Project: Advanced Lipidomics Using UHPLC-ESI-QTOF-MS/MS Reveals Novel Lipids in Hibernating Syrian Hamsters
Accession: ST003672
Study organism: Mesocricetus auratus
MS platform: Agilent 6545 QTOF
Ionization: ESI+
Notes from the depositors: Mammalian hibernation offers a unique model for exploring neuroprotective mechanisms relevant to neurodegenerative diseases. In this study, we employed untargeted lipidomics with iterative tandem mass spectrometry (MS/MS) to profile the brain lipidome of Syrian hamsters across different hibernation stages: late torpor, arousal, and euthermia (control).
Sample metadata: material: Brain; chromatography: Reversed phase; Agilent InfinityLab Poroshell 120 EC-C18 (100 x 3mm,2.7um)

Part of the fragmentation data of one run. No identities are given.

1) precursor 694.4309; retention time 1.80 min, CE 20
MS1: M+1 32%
strong (>30%): 694.4300 184.0719
medium (5-30%): 553.3043 409.3091 98.9859
weak (<5%): 636.3724 498.2611 133.0846

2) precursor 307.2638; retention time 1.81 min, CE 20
strong (>30%): 290.2418 186.9118 164.9301 135.1163 119.0879 107.0825 67.0572 57.0697 56.0220
medium (5-30%): 153.1272

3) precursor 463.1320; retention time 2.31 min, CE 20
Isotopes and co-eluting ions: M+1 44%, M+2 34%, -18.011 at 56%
strong (>30%): 355.0724 281.0523 223.0646
medium (5-30%): 369.2410 299.8540 297.0826 274.9036 266.9968 238.1697 207.0302 149.0466 118.0659 73.0464
weak (<5%): 358.8906 339.0325

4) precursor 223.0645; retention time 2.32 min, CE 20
strong (>30%): 207.0306 136.0478 120.0532
medium (5-30%): 192.0075 191.0039 164.0429 93.0698 92.0565 91.0530 87.0403 73.0463 60.0812 58.0720
weak (<5%): 119.0424

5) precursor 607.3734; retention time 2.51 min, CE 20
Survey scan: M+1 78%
strong (>30%): 184.0725 59.0605
medium (5-30%): 525.2098 449.3250 169.1066 137.0604 87.0410
weak (<5%): 514.3415

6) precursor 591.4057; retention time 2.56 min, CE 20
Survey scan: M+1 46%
strong (>30%): 59.0608
medium (5-30%): 521.4224 451.3078 311.0563 86.0572
weak (<5%): 509.3630 421.8796

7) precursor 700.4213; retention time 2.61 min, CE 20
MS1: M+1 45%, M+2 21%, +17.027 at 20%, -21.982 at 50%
strong (>30%): 700.4150 553.2136 184.0718 59.0616
medium (5-30%): 541.3572 518.3268 498.3226
weak (<5%): 680.3912

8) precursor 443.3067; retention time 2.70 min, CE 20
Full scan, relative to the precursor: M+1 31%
strong (>30%): 59.0610
medium (5-30%): 443.3110 184.0742
weak (<5%): 104.0818

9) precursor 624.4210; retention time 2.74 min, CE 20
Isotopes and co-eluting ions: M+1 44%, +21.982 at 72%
strong (>30%): 624.4186 184.0737
medium (5-30%): 593.4085 471.0200 185.0960
weak (<5%): 503.3311 186.0783 185.0736 168.0673 124.9975

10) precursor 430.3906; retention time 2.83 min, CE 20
strong (>30%): 430.3864 311.2934 59.0615
medium (5-30%): 274.9043 262.9617 237.0124 137.0587 114.0887 109.0987
weak (<5%): 370.3106 80.0486

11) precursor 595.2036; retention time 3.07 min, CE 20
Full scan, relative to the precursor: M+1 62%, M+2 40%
strong (>30%): 59.0608

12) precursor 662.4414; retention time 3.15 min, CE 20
strong (>30%): 662.4404 477.3559 184.0752 109.1024
medium (5-30%): 607.3857 546.4077 521.3765 497.8105 476.8623 461.3233 437.8869 310.3118

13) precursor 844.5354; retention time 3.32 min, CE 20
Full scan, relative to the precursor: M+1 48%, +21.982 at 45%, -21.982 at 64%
strong (>30%): 844.5347 184.0715
medium (5-30%): 826.5123 808.5130 800.1529 763.1721 697.1612 686.1609 683.5703 663.2820 603.5286 516.8597 409.3498 311.2961 268.1334 159.0813 120.9848 64.9785
weak (<5%): 786.5240 623.5032

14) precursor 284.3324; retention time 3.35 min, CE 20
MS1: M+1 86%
strong (>30%): 284.3300
medium (5-30%): 146.0563 133.1007 105.0308 102.0877 76.9974 60.0622 59.0606 55.0527 45.0348

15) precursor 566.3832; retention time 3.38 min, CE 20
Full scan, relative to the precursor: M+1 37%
strong (>30%): 425.3261 184.0741
medium (5-30%): 566.3788 548.3194 425.3644 342.3051 308.9757 168.1016 159.0682 128.9537 111.0547 95.0858

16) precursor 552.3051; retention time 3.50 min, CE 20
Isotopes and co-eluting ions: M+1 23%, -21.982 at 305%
strong (>30%): 552.3032
medium (5-30%): 509.2574 427.2505 360.4237 227.1263 196.1333 185.9909 167.9789 132.0748 59.0616
weak (<5%): 409.2943 237.0979 184.0758 101.0587

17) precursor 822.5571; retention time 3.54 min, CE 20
strong (>30%): 822.5484 184.0718
medium (5-30%): 793.1663 732.4537 650.4434 632.2458 587.4702 508.8530 496.3318 386.9358 355.2684 310.2189 279.1715 222.0886 59.0603
weak (<5%): 804.5334 719.0781 682.5233

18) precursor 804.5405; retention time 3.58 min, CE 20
strong (>30%): 804.5325 787.4113 723.1415 634.7499 627.5278 591.3524 475.0570 422.1510 184.0719 87.0435
medium (5-30%): 787.6055 772.2866 769.5166 722.1257 662.3685 545.4245 409.9274 397.2680 313.1812

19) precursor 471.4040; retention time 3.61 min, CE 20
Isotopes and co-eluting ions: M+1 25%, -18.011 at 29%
strong (>30%): 471.4021
medium (5-30%): 454.3466 337.0870 140.1197 134.1040 59.0613
weak (<5%): 436.3037 425.2994 382.3325 350.3058 200.1528 134.0880 116.0507 106.9667

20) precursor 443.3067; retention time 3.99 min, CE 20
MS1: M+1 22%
strong (>30%): 59.0610
weak (<5%): 340.1473

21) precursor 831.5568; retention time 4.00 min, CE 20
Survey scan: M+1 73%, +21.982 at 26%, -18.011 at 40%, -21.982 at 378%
strong (>30%): 831.5531 184.0714
medium (5-30%): 815.4573 814.5203 813.5519 813.4620 797.5487 796.5182 795.5375 771.3598 655.4807 654.4742 642.4374 596.4692 571.3276 546.2531 541.2680 289.1819 110.0665 60.0838 59.0606
weak (<5%): 505.9560 104.1069

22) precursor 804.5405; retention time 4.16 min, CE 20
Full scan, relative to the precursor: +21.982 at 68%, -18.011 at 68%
strong (>30%): 804.5334 657.5016 450.8925 364.2575 337.1914 184.0711 177.1111 59.0615
medium (5-30%): 787.5957 619.5247 559.8308 523.9003 449.3370 425.3206 337.2727 123.1158

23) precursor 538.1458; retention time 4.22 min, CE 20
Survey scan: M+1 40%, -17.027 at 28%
strong (>30%): 281.0508 223.0638 59.0615
medium (5-30%): 503.3175 495.8587 415.0320 397.3557 395.8896 348.8897 207.0331 73.0481
weak (<5%): 452.8949 395.3503

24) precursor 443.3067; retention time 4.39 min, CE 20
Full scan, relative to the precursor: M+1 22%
strong (>30%): 59.0604
medium (5-30%): 341.3069 60.0650
weak (<5%): 311.2938 212.0918

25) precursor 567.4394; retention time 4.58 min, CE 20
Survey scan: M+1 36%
strong (>30%): 59.0602
medium (5-30%): 523.1646 465.1171 430.3257 397.9194 369.2774 357.3352 133.0878 128.9538 115.0753

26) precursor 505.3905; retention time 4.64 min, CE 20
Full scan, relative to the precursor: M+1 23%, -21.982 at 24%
strong (>30%): 59.0606
medium (5-30%): 462.2730 400.9897 395.3159 341.3032 259.1708 184.0714 165.0910
weak (<5%): 505.3937 406.2343

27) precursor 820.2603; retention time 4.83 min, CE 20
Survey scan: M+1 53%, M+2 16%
strong (>30%): 59.0606
medium (5-30%): 768.3996 740.4968 635.5130 601.5234 562.1454 184.0732 60.0649
weak (<5%): 786.5925

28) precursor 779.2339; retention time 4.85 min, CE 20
strong (>30%): 184.0717 59.0602
medium (5-30%): 761.5822 760.5682 740.4814 611.3323 587.3972 505.0962 448.1127 446.1221 374.0963 373.0985 371.1002 357.0688 356.0746 343.0136 223.0612 185.0738 73.0462
weak (<5%): 300.0764 282.0441 149.0423

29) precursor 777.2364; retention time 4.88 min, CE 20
strong (>30%): 184.0730
medium (5-30%): 759.5723 758.5683 59.0608

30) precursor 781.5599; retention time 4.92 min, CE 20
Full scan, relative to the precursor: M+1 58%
strong (>30%): 59.0604
medium (5-30%): 437.2033 249.1823 64.9758

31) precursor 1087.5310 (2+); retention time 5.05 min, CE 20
strong (>30%): 1087.5204 941.9747 605.1786 314.0829
medium (5-30%): 1570.8651 1569.8669 1568.8647 1279.7773 1277.7777 942.4791 941.4808 607.1868 606.1789
weak (<5%): 1278.7637 1131.6403 1090.0731

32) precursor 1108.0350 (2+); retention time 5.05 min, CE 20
strong (>30%): 1279.7697 1099.0408 1010.7206 951.4181 736.6749 733.8113 649.1414 647.1855 184.0677
medium (5-30%): 1610.7925 1590.8530 1568.8799 1568.7151 1557.7335 1108.0254 1099.9883 963.4532 962.4827 952.6948 873.6353 846.1649 763.9058 650.0539 647.2297 330.0557

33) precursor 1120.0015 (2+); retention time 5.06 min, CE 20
strong (>30%): 1119.9948
medium (5-30%): 1111.4961 1110.9919
weak (<5%): 1277.7805 1121.9093 1087.8015 1041.4714 1037.5488 996.4239 970.2197 913.6610 913.5455 865.1896 812.3226 708.3647 657.2328 314.0801

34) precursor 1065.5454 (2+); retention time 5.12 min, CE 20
strong (>30%): 657.2421 330.1187 292.1013 274.0911
medium (5-30%): 1530.8777 1455.8193 1232.7927 1104.7227 1047.9707 1033.3992 890.6500 798.5607 711.5882 658.2355 652.7600 566.5465 548.5388 548.5103 528.1947 454.1542 366.1415 264.0905 256.0800 251.1932 214.0708 197.0448
weak (<5%): 550.5435 275.0883 204.0857

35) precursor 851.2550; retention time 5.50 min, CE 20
strong (>30%): 446.1156 445.1175 372.1045 371.1006 355.0656 281.0521
medium (5-30%): 840.8945 832.5842 805.5203 793.5583 745.2190 666.5187 520.1389 461.1964 430.0943 429.0817 415.0318 404.2605 373.1013 371.6765 362.9890 356.0695 313.1842 298.0808 297.0794 296.1092 227.1427 184.0752 147.0671 130.9547
weak (<5%): 761.5516

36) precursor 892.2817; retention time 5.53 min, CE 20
strong (>30%): 59.0617
medium (5-30%): 844.5815 800.4673 794.4630 737.3355 715.5251 550.1111 549.5347 538.9004 424.2171

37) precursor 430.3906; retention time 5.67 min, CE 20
strong (>30%): 430.3908 311.2951 59.0612
medium (5-30%): 325.0414 171.0984 165.0910 147.0643 85.0989
weak (<5%): 216.9625 55.0512

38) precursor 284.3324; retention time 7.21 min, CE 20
strong (>30%): 284.3295
medium (5-30%): 207.1547 186.9072 60.0812 46.0364

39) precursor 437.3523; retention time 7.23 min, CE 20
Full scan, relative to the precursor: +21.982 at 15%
strong (>30%): 59.0611
medium (5-30%): 166.0841 158.0878
weak (<5%): 107.0858 45.0327

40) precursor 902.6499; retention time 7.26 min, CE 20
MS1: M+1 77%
strong (>30%): 758.5662 184.0750
medium (5-30%): 902.6430 844.5881 789.4217 759.5783 310.1925 98.9847
weak (<5%): 858.3956 760.2303 565.2480
